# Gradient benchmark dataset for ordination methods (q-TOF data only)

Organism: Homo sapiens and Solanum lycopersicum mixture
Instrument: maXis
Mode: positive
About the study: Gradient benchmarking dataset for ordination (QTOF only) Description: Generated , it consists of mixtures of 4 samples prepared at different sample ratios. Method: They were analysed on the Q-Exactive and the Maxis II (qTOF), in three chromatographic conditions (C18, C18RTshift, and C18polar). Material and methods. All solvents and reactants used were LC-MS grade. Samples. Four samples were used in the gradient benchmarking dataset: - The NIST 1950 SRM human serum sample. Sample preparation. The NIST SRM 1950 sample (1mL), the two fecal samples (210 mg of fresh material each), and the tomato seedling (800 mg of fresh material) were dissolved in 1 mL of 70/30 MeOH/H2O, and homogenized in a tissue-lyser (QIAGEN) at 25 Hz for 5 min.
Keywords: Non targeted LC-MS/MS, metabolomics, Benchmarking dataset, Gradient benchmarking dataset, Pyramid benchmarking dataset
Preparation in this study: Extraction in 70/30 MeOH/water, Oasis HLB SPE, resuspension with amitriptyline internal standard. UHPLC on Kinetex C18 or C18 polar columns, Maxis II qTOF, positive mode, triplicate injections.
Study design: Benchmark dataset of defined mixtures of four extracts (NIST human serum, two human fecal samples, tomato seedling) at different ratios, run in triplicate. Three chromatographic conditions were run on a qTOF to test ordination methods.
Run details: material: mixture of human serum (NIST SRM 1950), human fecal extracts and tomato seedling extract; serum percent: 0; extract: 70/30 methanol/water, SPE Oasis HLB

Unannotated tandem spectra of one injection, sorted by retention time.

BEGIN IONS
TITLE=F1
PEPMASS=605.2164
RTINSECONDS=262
126.093 2
289.156 3
315.051 19
316.054 4
406.091 6
407.098 2
462.119 3
479.125 8
480.129 100
480.250 2
481.131 31
482.137 6
605.217 7
END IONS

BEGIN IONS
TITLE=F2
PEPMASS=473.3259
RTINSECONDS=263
131.087 6
145.100 9
147.119 8
149.096 16
161.134 29
163.109 10
255.211 20
273.223 76
274.225 9
385.311 25
386.318 8
396.330 16
397.321 6
414.337 100
415.337 23
455.200 6
456.346 8
473.324 53
END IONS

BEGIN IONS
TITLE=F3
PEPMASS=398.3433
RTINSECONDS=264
98.097 1
398.341 100
END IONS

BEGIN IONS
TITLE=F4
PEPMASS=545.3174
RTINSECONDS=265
299.139 15
300.185 10
345.169 8
347.198 16
348.218 20
349.204 9
350.222 9
360.200 11
361.216 12
362.218 13
406.211 24
418.212 9
420.230 58
421.234 100
422.243 42
423.246 15
494.004 10
543.332 21
END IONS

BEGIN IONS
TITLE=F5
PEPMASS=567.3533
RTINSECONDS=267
126.093 2
134.102 2
147.117 2
180.102 100
181.107 11
201.166 2
230.106 2
257.169 2
305.185 4
490.360 3
527.337 15
528.349 4
565.317 2
565.373 4
END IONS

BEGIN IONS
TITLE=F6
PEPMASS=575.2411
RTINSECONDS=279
166.085 3
168.104 3
174.091 2
180.102 2
246.093 3
270.080 3
312.088 9
330.030 2
330.097 50
331.101 9
369.171 2
429.217 3
450.090 3
450.154 100
451.159 30
452.173 4
573.281 3
575.245 3
END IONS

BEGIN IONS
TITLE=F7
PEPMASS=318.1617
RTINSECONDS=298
120.081 13
121.088 9
136.111 11
138.090 18
180.101 100
181.106 22
189.087 6
200.063 5
204.033 5
206.047 32
210.041 5
220.081 5
224.059 43
225.062 6
240.052 14
242.071 72
243.075 5
257.104 6
END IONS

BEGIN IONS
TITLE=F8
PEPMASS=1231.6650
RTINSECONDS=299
155.070 9
173.082 3
331.137 2
349.147 6
367.153 11
456.215 17
457.225 4
510.143 3
510.228 52
511.231 14
512.235 3
633.291 4
635.203 2
635.312 100
636.316 43
637.314 8
927.481 3
1231.661 44
END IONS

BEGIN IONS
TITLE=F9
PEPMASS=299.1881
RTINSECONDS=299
107.075 2
108.082 22
109.085 2
120.081 5
121.089 8
126.088 3
134.098 4
136.110 3
138.094 8
150.090 10
162.088 4
168.100 15
169.105 5
180.102 100
181.105 10
233.168 2
242.246 2
243.087 3
END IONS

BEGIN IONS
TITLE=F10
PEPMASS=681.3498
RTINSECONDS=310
147.074 3
155.071 3
159.116 2
209.127 2
216.076 2
243.090 28
244.092 3
257.100 2
268.067 2
324.129 2
377.144 25
378.154 100
379.079 3
379.159 23
480.281 2
505.140 3
563.261 3
641.188 2
END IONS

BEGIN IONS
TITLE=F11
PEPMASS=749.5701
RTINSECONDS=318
133.102 10
149.130 8
159.119 6
163.154 7
201.164 7
243.214 9
247.168 6
249.184 6
261.187 13
263.202 6
293.244 16
321.262 6
339.262 15
357.278 100
358.284 32
359.288 5
617.323 9
747.460 6
END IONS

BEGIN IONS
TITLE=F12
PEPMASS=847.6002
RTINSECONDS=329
137.059 3
355.267 3
373.277 3
391.290 2
413.267 100
414.215 2
414.271 19
415.274 5
431.264 3
454.186 2
455.310 4
457.328 45
458.334 13
459.340 5
END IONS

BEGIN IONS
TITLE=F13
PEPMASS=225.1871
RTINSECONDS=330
95.053 10
95.088 17
96.088 6
99.043 12
107.080 6
114.064 7
114.952 11
123.085 14
139.070 7
155.001 5
170.115 8
225.185 100
END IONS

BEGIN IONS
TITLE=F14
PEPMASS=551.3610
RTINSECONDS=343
126.089 3
136.112 28
137.117 4
165.093 5
166.091 2
180.102 100
181.104 11
182.109 2
259.181 7
260.180 3
299.171 6
300.180 5
301.190 3
303.172 3
424.258 3
549.363 2
END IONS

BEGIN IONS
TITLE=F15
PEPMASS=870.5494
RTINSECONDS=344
216.063 6
254.247 6
285.242 100
286.246 16
365.209 9
405.201 3
408.251 19
409.256 4
426.262 49
427.265 9
428.265 2
445.293 3
448.244 5
END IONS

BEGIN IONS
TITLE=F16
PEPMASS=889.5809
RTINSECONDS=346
180.102 7
253.193 3
285.246 6
295.203 6
305.188 4
313.217 4
331.227 24
332.233 4
387.192 3
405.203 12
427.282 14
428.290 8
437.194 3
445.297 100
446.296 30
447.300 6
448.242 8
449.248 3
END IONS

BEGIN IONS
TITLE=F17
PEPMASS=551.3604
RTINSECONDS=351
124.078 6
136.112 47
137.115 4
180.102 100
181.105 12
252.158 4
259.182 33
260.184 8
299.175 2
300.185 4
301.193 5
305.182 2
426.276 10
427.282 3
END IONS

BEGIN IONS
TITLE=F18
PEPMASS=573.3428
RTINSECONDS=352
146.058 17
148.074 16
202.084 100
203.087 12
269.162 3
281.164 10
282.170 5
283.172 3
313.157 3
315.168 75
316.171 10
317.182 3
323.178 6
327.170 27
328.172 5
449.266 2
490.009 3
573.339 20
END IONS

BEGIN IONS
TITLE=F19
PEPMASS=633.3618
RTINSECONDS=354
91.055 8
105.066 10
122.028 9
130.053 14
130.086 21
131.084 12
133.103 13
144.105 20
149.131 9
153.042 13
155.085 10
183.066 11
185.130 9
274.115 15
411.255 9
456.298 8
472.350 9
633.357 100
END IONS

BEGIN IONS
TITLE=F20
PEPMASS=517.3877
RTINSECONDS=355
120.968 2
121.102 2
175.153 2
180.101 2
218.081 2
220.028 2
235.105 2
252.267 6
257.161 2
264.267 10
265.268 2
431.249 3
449.266 3
487.374 24
488.379 9
499.341 3
515.371 16
517.384 100
END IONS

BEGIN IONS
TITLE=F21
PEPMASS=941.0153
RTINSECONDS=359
102.056 3
129.102 16
136.078 4
181.094 3
187.108 100
188.111 8
209.092 11
215.144 2
298.142 8
300.151 3
316.150 6
350.137 3
428.245 3
481.278 2
499.290 8
607.275 3
646.355 3
720.366 4
END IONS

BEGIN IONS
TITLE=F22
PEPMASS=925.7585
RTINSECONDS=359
129.104 14
181.100 4
187.108 100
188.110 6
209.089 8
217.112 4
311.168 4
316.151 5
367.114 5
435.221 5
472.260 4
487.339 9
488.350 6
493.232 6
499.289 12
514.276 4
706.340 7
922.014 12
END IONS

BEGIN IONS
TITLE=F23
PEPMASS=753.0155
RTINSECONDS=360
86.098 13
102.056 8
129.102 10
136.074 10
155.074 7
187.108 100
188.110 8
209.091 10
219.114 7
228.131 9
266.162 6
288.284 11
311.119 8
343.160 8
350.136 9
428.252 7
647.345 7
731.937 7
END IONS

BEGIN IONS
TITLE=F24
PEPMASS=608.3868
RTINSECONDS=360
87.078 4
112.083 5
157.098 8
158.102 4
171.125 30
182.094 10
199.119 26
204.118 4
242.158 7
268.142 4
273.143 60
274.146 9
286.151 100
287.156 14
288.166 4
335.127 54
336.136 10
606.452 8
END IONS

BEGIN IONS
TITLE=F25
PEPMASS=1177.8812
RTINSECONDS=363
339.268 6
357.279 100
358.282 25
359.286 3
375.289 18
376.293 4
767.580 3
785.591 13
786.594 6
END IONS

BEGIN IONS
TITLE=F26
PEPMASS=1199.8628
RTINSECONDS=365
415.282 100
416.286 26
417.288 3
433.292 8
807.573 11
808.577 6
END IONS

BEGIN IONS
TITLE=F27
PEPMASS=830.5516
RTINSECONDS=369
155.010 6
173.020 4
198.054 4
216.064 6
229.046 3
268.265 10
299.258 100
300.258 18
301.264 4
379.226 10
380.234 3
413.269 2
414.266 3
422.268 17
423.274 2
440.278 48
441.280 14
442.278 3
END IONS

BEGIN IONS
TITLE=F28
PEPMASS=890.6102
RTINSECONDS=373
116.081 7
197.095 6
213.100 11
299.260 100
300.259 22
318.195 7
379.226 7
397.313 6
419.223 8
422.261 23
424.244 8
435.272 9
440.231 10
440.278 63
441.270 15
462.263 10
481.344 8
622.034 8
END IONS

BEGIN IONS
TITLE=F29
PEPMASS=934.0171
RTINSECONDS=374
86.097 3
129.101 11
143.118 4
187.069 4
187.108 100
188.110 9
209.092 11
242.190 4
290.083 6
298.139 6
313.224 3
316.152 5
387.134 12
499.289 12
500.219 12
613.300 9
684.336 4
826.415 4
END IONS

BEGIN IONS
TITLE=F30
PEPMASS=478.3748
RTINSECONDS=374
104.108 100
105.108 5
109.103 5
132.100 22
133.104 6
137.075 4
149.098 20
158.092 4
165.095 27
166.097 6
179.068 4
189.123 7
190.964 8
205.121 24
285.174 4
309.243 4
337.234 4
478.370 94
END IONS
